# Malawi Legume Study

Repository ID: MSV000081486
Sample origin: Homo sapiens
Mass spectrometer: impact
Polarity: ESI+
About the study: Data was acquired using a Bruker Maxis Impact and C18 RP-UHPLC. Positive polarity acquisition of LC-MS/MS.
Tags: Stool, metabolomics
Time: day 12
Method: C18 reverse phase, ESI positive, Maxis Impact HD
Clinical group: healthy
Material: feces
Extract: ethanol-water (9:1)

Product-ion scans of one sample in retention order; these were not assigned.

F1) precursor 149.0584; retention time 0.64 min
        Mass            I
=========================
     84.0430        0.395
     87.0284        0.094
    102.0532        0.135
    104.0508        0.125
    106.0293        0.091
    120.9790        0.094
    122.0227        0.166
    126.0111        0.088
    126.0481        0.110
    130.0413        0.113
    130.0571        0.097
    131.0118        0.097
    132.0652        0.088
    149.0566        1.000

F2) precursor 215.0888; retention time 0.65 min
        Mass            I
=========================
    114.0670        0.050
    116.0727        0.074
    129.0733        0.067
    136.0786        0.038
    152.0714        0.050
    170.0866        0.045
    191.0192        0.033
    192.9439        0.034
    193.1347        0.059
    196.0357        0.036
    196.1233        0.048
    205.0316        0.038
    210.9525        0.050
    215.0903        1.000

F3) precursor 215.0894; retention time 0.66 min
        Mass            I
=========================
     84.0819        0.070
     84.9576        0.058
    114.0545        0.065
    116.0634        0.049
    126.9687        0.054
    129.0095        0.065
    151.1516        0.054
    153.9108        0.049
    158.0527        0.096
    171.0253        0.068
    187.9232        0.049
    198.0454        0.063
    198.1114        0.107
    215.0890        1.000

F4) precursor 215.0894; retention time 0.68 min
        Mass            I
=========================
     90.0568        0.114
     99.0422        0.045
    116.0723        0.047
    130.0657        0.049
    130.1043        0.056
    133.0497        0.042
    134.8915        0.053
    147.0834        0.043
    162.1264        0.040
    168.0567        0.036
    171.1226        0.053
    181.0718        0.071
    198.1139        0.038
    215.0897        1.000

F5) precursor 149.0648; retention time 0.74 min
        Mass            I
=========================
     84.0464        0.400
     95.0513        0.436
    105.0279        0.291
    120.9800        0.400
    125.0364        0.509
    127.0030        0.436
    128.0192        0.455
    130.0460        0.455
    132.0041        1.000
    132.0758        0.400

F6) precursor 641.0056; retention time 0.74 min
        Mass            I
=========================
    124.0732        0.533
    177.0165        0.622
    178.0319        0.600
    240.0373        0.444
    285.1165        0.489
    367.0222        0.933
    391.9653        0.467
    442.0586        0.533
    455.9831        0.511
    479.4750        0.711
    505.5988        0.511
    578.0237        0.600
    602.0227        0.689
    622.0259        1.000

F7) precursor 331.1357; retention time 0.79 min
        Mass            I
=========================
    105.0303        0.092
    123.0551        0.226
    136.0606        0.081
    137.0641        0.066
    148.8064        0.077
    149.0357        0.126
    149.0598        1.000
    150.0602        0.143
    166.9874        0.064
    216.0962        0.068
    227.1443        0.062
    229.0171        0.075
    270.1514        0.060
    303.1328        0.109

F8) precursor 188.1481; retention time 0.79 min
        Mass            I
=========================
     86.0957        0.257
    128.1066        0.494
    128.9509        0.043
    136.9533        0.062
    145.1332        1.000
    146.1319        0.065
    163.9381        0.058
    169.1319        0.052
    181.9501        0.109
    188.1459        0.052

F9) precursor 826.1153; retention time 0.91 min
        Mass            I
=========================
    188.0715        0.265
    203.0521        0.045
    205.0975        0.235
    206.1014        0.099
    227.0768        0.041
    287.9526        0.062
    389.0082        0.042
    540.0015        0.087
    558.0172        0.062
    601.7415        0.045
    621.9216        0.052
    622.0293        1.000
    623.0309        0.116
    644.0004        0.044

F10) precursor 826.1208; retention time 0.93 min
        Mass            I
=========================
    188.0699        0.199
    205.0973        0.290
    206.0990        0.121
    477.9872        0.053
    540.0000        0.144
    622.0281        1.000
    623.0369        0.131

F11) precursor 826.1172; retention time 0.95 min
        Mass            I
=========================
    146.0602        0.069
    188.0702        0.186
    203.0548        0.081
    205.0974        0.379
    206.0999        0.052
    413.9773        0.045
    540.0002        0.060
    622.0281        1.000
    623.0312        0.210
    624.0391        0.046

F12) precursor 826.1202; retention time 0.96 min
        Mass            I
=========================
    188.0708        0.211
    205.0976        0.271
    206.0992        0.058
    393.9709        0.043
    540.0063        0.092
    622.0276        1.000
    623.0342        0.141

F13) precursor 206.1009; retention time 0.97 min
        Mass            I
=========================
    118.0640        0.067
    144.0805        0.067
    146.0599        0.287
    159.0920        0.062
    170.0607        0.040
    188.0702        1.000
    189.0733        0.096

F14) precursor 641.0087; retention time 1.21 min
        Mass            I
=========================
    249.0935        0.298
    274.9339        0.298
    299.1892        0.262
    349.3710        0.357
    352.8802        0.274
    367.2485        0.357
    378.9671        0.274
    429.9940        0.321
    494.2531        0.286
    576.9794        0.298
    582.3164        0.286
    602.0416        0.298
    631.5074        0.476
    641.0054        1.000

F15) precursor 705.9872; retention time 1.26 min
        Mass            I
=========================
    361.0220        0.097
    392.9504        0.100
    402.4896        0.103
    443.4954        0.152
    482.1413        0.123
    527.5785        0.097
    559.2394        0.097
    602.0069        0.123
    642.1116        0.094
    643.9425        0.139
    644.0126        1.000
    645.0211        0.119
    704.3987        0.123
    705.9839        0.287

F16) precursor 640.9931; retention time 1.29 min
        Mass            I
=========================
    162.9670        0.375
    215.0245        0.391
    274.9381        0.422
    333.0791        0.344
    333.9662        0.422
    346.9564        0.516
    396.9734        0.375
    440.8255        0.453
    471.1917        0.391
    493.8173        0.375
    559.2333        0.359
    566.3734        0.391
    602.0284        1.000
    603.3929        0.438

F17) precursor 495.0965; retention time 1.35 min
        Mass            I
=========================
    161.8011        0.059
    183.0368        0.152
    201.0392        0.077
    202.0567        0.061
    227.0181        0.072
    245.0318        0.331
    246.0381        0.054
    263.0416        0.079
    343.0524        0.093
    346.3353        0.103
    361.0594        1.000
    362.0612        0.092
    363.0686        0.056
    379.0716        0.061

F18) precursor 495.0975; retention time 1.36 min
        Mass            I
=========================
    165.0231        0.049
    209.0134        0.057
    216.0997        0.049
    227.0149        0.090
    245.0328        0.171
    246.0348        0.051
    343.0573        0.041
    361.0587        1.000
    362.0650        0.160
    363.0695        0.066

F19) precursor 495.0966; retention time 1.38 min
        Mass            I
=========================
    148.9918        0.043
    165.0193        0.086
    185.0104        0.042
    201.0417        0.179
    213.0055        0.070
    227.0248        0.116
    245.0362        0.276
    311.0612        0.042
    343.0492        0.106
    361.0598        1.000
    362.0659        0.139
    384.0746        0.059

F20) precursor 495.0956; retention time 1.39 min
        Mass            I
=========================
    147.0099        0.044
    183.0315        0.083
    201.0407        0.043
    209.0159        0.045
    227.0208        0.076
    245.0347        0.320
    263.0494        0.060
    343.0434        0.057
    361.0608        1.000
    362.0626        0.231

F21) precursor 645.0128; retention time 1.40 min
        Mass            I
=========================
    166.0029        0.071
    228.1393        0.107
    245.0356        0.293
    307.9681        0.081
    337.1377        0.087
    343.0494        0.081
    359.0778        0.074
    359.3929        0.074
    361.0602        1.000
    362.0669        0.137
    371.9804        0.087
    424.4729        0.084
    638.9739        0.109
    645.0129        0.606

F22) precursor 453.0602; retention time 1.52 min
        Mass            I
=========================
    140.0693        0.162
    192.0317        0.121
    210.0452        0.108
    228.0516        0.124
    238.0435        0.165
    256.0493        0.127
    263.9955        0.102
    264.0215        0.127
    282.0319        0.403
    300.0402        0.178
    330.0663        0.108
    354.0542        0.105
    364.8177        0.159
    453.0637        1.000

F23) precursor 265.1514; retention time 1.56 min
        Mass            I
=========================
    103.0584        0.066
    105.0572        0.077
    118.0849        0.060
    120.0794        1.000
    121.0835        0.137
    132.0998        0.074
    161.9485        0.068
    190.9671        0.077
    197.0112        0.063
    216.9812        0.074
    232.1092        0.110
    241.9951        0.079
    246.2332        0.071
    265.1523        0.318

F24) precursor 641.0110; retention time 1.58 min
        Mass            I
=========================
    252.9386        0.714
    265.0100        0.952
    308.8799        0.548
    322.0064        0.667
    327.7182        0.595
    363.0491        0.619
    438.9843        0.667
    514.5423        0.905
    531.9109        0.667
    537.1729        0.595
    546.0440        0.690
    602.0194        1.000
    603.0125        0.928
    617.9873        0.571

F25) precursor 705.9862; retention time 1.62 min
        Mass            I
=========================
     87.1003        0.066
    287.9491        0.061
    329.0386        0.097
    341.0459        0.063
    448.1184        0.070
    539.0904        0.077
    602.0297        0.181
    622.0389        0.104
    622.6516        0.122
    643.8946        0.088
    644.0092        1.000
    645.0142        0.337
    646.0007        0.152
    705.9808        0.165

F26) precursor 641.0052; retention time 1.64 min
        Mass            I
=========================
    307.0081        0.537
    333.9753        0.537
    346.9579        0.518
    400.0518        0.444
    426.0055        0.444
    427.3431        0.574
    436.9879        0.444
    453.9082        0.463
    577.7249        0.593
    582.0138        0.555
    596.9965        0.500
    602.0272        1.000
    622.0294        0.574
    638.0167        0.463

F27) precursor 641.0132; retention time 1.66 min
        Mass            I
=========================
    167.0803        0.237
    169.9554        0.171
    212.9151        0.230
    234.0889        0.191
    274.9891        0.165
    295.9597        0.158
    374.8802        0.158
    464.4166        0.184
    479.9768        0.191
    538.0519        0.197
    564.5190        0.211
    582.0137        0.165
    602.0244        1.000
    617.9506        0.224

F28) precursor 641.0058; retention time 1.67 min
        Mass            I
=========================
    265.9774        0.293
    285.9716        0.329
    295.0632        0.378
    339.1672        0.293
    394.9742        0.390
    411.8449        0.354
    411.9883        0.293
    498.9556        0.342
    517.9995        0.708
    542.0078        0.524
    554.5549        0.317
    557.0466        0.342
    602.0222        1.000
    641.0124        0.805

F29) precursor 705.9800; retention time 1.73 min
        Mass            I
=========================
    242.9312        0.071
    373.9713        0.064
    423.2646        0.080
    449.0608        0.090
    475.9895        0.078
    480.0038        0.073
    490.9668        0.080
    518.0811        0.085
    584.4997        0.076
    622.0286        0.097
    644.0106        1.000
    645.0302        0.141
    702.3661        0.066
    705.9849        0.290

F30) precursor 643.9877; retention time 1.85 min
        Mass            I
=========================
    160.9907        0.237
    171.1138        0.201
    243.0174        0.223
    249.0616        0.216
    257.1068        0.331
    308.6650        0.237
    312.8002        0.252
    317.9299        0.209
    582.0341        0.194
    602.0254        1.000
    603.0173        0.209
    613.5414        0.223
    640.9989        0.870
    641.5022        0.417

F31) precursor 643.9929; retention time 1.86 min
        Mass            I
=========================
    158.8615        0.270
    159.0556        0.310
    247.9060        0.370
    454.1364        0.280
    458.0083        0.310
    500.0006        0.320
    573.0660        0.280
    590.1327        0.390
    601.9752        0.440
    602.0201        0.810
    626.2288        0.360
    636.9854        0.310
    640.9988        1.000
    641.5013        0.600

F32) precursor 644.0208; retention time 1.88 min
        Mass            I
=========================
    165.9434        0.395
    287.9850        0.321
    320.0904        0.239
    335.6684        0.285
    357.9986        0.266
    493.0619        0.239
    495.0223        0.239
    499.9822        0.257
    502.0096        0.248
    602.0101        0.597
    602.0455        0.266
    619.6689        0.266
    621.9719        0.248
    641.0079        1.000

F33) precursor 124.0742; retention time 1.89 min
        Mass            I
=========================
     84.9514        1.000
    121.0114        0.923

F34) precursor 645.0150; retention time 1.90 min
        Mass            I
=========================
    215.0220        0.164
    232.9348        0.254
    270.9637        0.224
    297.9839        0.209
    311.9504        0.164
    358.3236        0.179
    364.9812        0.179
    446.1660        0.164
    564.2145        0.231
    602.7122        0.231
    603.0121        0.202
    622.0538        0.209
    641.5104        0.858
    645.0144        1.000

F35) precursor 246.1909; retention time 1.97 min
        Mass            I
=========================
     86.0963        1.000
    124.0873        0.082
    132.1005        0.079
    166.0567        0.092
    171.0054        0.110
    173.0137        0.082
    174.9846        0.072
    184.1421        0.082
    203.0823        0.079
    210.0909        0.092
    218.0476        0.072
    224.0241        0.072
    228.0425        0.079
    235.1173        0.079

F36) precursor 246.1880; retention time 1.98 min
        Mass            I
=========================
     86.0963        1.000
     87.0966        0.064
    120.0782        0.054
    132.0996        0.087
    133.1080        0.077
    149.0210        0.052
    185.0844        0.062
    197.0446        0.072
    199.1825        0.069
    213.0429        0.052
    218.9500        0.079
    231.1501        0.062
    232.1297        0.052
    246.1867        0.054

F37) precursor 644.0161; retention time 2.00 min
        Mass            I
=========================
    183.9533        0.020
    308.2783        0.035
    335.1238        0.026
    485.1403        0.020
    527.0138        0.024
    599.1498        0.020
    602.0285        0.089
    603.0291        0.030
    622.0189        0.022
    640.9980        0.142
    641.4936        0.053
    641.6753        0.027
    642.1962        0.022
    644.0114        1.000

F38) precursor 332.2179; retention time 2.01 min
        Mass            I
=========================
    149.0593        1.000
    172.0452        0.056
    173.1295        0.131
    187.1469        0.096
    201.1218        0.333
    215.1231        0.059
    231.1707        0.080
    256.1069        0.073
    260.9735        0.063
    261.0163        0.089
    266.1101        0.061
    290.1978        0.061
    299.0526        0.063
    332.2165        0.084

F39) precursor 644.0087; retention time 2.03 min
        Mass            I
=========================
    320.9038        0.027
    351.9688        0.025
    355.1015        0.022
    373.9947        0.029
    413.9964        0.027
    435.9980        0.025
    531.0713        0.025
    602.0248        0.096
    635.9709        0.024
    640.5355        0.025
    641.0070        0.113
    641.5120        0.070
    642.4802        0.025
    644.0107        1.000

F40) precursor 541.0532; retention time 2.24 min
        Mass            I
=========================
    126.0876        0.058
    143.8614        0.071
    156.0103        0.511
    162.0334        0.066
    270.9831        0.073
    271.0332        1.000
    272.0306        0.096
    273.0259        0.082
    343.9576        0.060
    363.0149        0.109
    447.1351        0.060
    477.0800        0.094
    487.5507        0.067
    520.3614        0.056

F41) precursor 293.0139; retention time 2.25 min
        Mass            I
=========================
    120.0803        0.077
    137.0631        0.072
    139.0364        0.067
    147.9569        0.063
    192.9963        0.084
    235.1319        0.075
    250.0576        0.065
    250.9381        0.063
    254.1981        0.070
    269.0026        0.075
    270.0592        0.104
    287.1454        0.060
    291.1360        0.060
    293.0175        1.000

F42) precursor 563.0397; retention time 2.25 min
        Mass            I
=========================
    184.0735        0.069
    227.0981        0.083
    252.0402        0.069
    271.0358        0.119
    293.0165        1.000
    294.0182        0.148
    295.0080        0.094
    295.1153        0.076
    311.0374        0.076
    339.1545        0.072
    418.9784        0.078
    484.1852        0.089
    507.5381        0.081
    518.0380        0.076

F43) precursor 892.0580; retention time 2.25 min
        Mass            I
=========================
    156.0107        0.100
    271.0305        0.327
    272.0412        0.047
    285.9545        0.041
    540.0067        0.071
    622.0287        1.000
    623.0264        0.148

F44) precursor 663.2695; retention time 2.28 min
        Mass            I
=========================
    228.0632        0.048
    272.9940        0.050
    325.1030        0.048
    343.1301        1.000
    344.1340        0.158
    345.1383        0.080
    363.1602        0.066
    370.7599        0.044
    387.7277        0.057
    416.7746        0.055
    455.4072        0.048
    476.9017        0.048
    560.5308        0.055
    622.0320        0.253

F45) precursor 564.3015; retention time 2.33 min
        Mass            I
=========================
    141.0688        0.071
    187.1058        1.000
    187.1408        0.136
    188.1083        0.134
    198.0634        0.067
    215.1383        0.197
    332.1735        0.071
    350.1710        0.300
    351.1721        0.102
    357.2327        0.080
    378.2067        0.140
    423.4739        0.084
    436.4405        0.069
    564.3023        0.130

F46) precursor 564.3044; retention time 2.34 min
        Mass            I
=========================
    187.0745        0.127
    187.1073        1.000
    187.1394        0.313
    215.1419        0.175
    224.9457        0.093
    323.1007        0.104
    336.1931        0.088
    350.1411        0.085
    350.1728        0.274
    351.1884        0.099
    361.1141        0.090
    364.9117        0.110
    501.0916        0.090
    564.3002        0.311

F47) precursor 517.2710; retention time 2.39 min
        Mass            I
=========================
    205.0813        0.115
    230.1130        0.105
    241.0203        0.121
    241.0381        0.133
    258.1480        0.093
    259.0969        0.099
    270.0940        0.155
    270.1318        1.000
    271.1378        0.282
    288.9091        0.111
    305.1195        0.108
    341.1390        0.111
    348.0812        0.133
    515.2432        0.099

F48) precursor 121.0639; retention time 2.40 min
        Mass            I
=========================
     77.0363        0.077
     91.0426        0.072
     93.0649        0.112
     95.0494        0.126
    103.0554        0.146
    105.0421        0.183
    121.0637        1.000

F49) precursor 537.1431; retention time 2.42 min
        Mass            I
=========================
    136.0791        0.082
    143.0838        0.084
    187.0054        0.202
    203.1113        0.068
    223.0290        0.338
    224.0322        0.107
    241.0381        1.000
    371.0350        0.075
    371.0818        0.546
    372.0867        0.070
    389.0876        0.265
    391.0934        0.098
    412.1064        0.070
    535.3058        0.109

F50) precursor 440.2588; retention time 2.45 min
        Mass            I
=========================
    118.0921        0.097
    190.0421        0.094
    211.0804        0.097
    213.0856        0.091
    226.0488        0.091
    271.0485        0.119
    280.0139        0.097
    310.9057        0.091
    324.1656        0.094
    379.0709        0.094
    418.1835        0.097
    423.2168        0.158
    438.2392        0.237
    440.2549        1.000

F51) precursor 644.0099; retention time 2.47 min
        Mass            I
=========================
    287.1564        0.040
    366.1315        0.037
    389.1497        0.041
    399.0443        0.064
    411.9767        0.037
    480.0208        0.048
    521.1524        0.044
    554.2070        0.033
    577.9622        0.041
    602.0239        0.079
    606.4315        0.034
    617.9686        0.068
    641.0025        0.149
    644.0087        1.000

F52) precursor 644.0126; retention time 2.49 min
        Mass            I
=========================
    275.0224        0.038
    282.9398        0.038
    285.9523        0.039
    317.1143        0.047
    346.1316        0.050
    383.9985        0.051
    414.8887        0.039
    456.0025        0.050
    528.0018        0.056
    602.0231        0.071
    622.0211        0.073
    628.1749        0.050
    641.0024        0.148
    644.0067        1.000

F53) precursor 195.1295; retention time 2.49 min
        Mass            I
=========================
    100.0768        0.281
    108.0787        0.233
    123.0571        0.213
    124.0751        1.000
    125.0838        0.573
    126.0876        0.194
    132.0772        0.514
    133.0916        0.388
    135.0439        0.534
    136.0701        0.281
    160.0522        0.311
    168.1001        0.359
    171.0416        0.223
    179.0891        0.243

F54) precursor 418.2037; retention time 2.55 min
        Mass            I
=========================
    123.0447        0.529
    165.0548        0.280
    235.1458        0.056
    236.1283        1.000
    237.1281        0.255
    253.1534        0.801
    254.1619        0.087
    418.2047        0.321

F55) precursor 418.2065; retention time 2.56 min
        Mass            I
=========================
    123.0425        0.392
    124.0484        0.073
    161.1124        0.065
    165.0549        0.224
    185.0753        0.079
    222.8889        0.094
    235.1457        0.077
    236.1294        0.930
    237.1343        0.229
    253.1540        1.000
    254.1601        0.119
    290.0696        0.065
    300.1364        0.073
    370.4537        0.070

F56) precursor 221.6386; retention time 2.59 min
        Mass            I
=========================
     84.0805        0.063
     95.0484        0.060
    107.0489        1.000
    108.0507        0.055
    121.0674        0.041
    149.0563        0.040
    206.1163        0.252
    207.0676        0.047

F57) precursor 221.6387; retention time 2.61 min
        Mass            I
=========================
    107.0490        1.000
    108.0520        0.095
    121.0632        0.059
    206.1175        0.416
    207.1185        0.105

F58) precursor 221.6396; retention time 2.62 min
        Mass            I
=========================
    107.0490        1.000
    108.0542        0.066
    124.0783        0.045
    206.1151        0.270
    207.1238        0.061

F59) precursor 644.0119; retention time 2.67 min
        Mass            I
=========================
    125.9926        0.039
    171.0362        0.039
    260.9842        0.044
    266.0558        0.045
    269.0368        0.053
    282.9826        0.059
    350.1824        0.045
    520.9423        0.076
    541.9999        0.056
    550.1124        0.058
    602.0363        0.067
    641.0034        0.141
    641.4137        0.051
    644.0118        1.000

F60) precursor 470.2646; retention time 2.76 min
        Mass            I
=========================
    137.0579        0.114
    147.0459        0.171
    177.0540        0.418
    178.0575        0.226
    186.1234        0.094
    191.0818        0.120
    236.1297        0.210
    237.1238        0.096
    277.1863        0.117
    324.2238        0.140
    325.2271        0.094
    455.2557        0.091
    468.2568        0.099
    470.2683        1.000
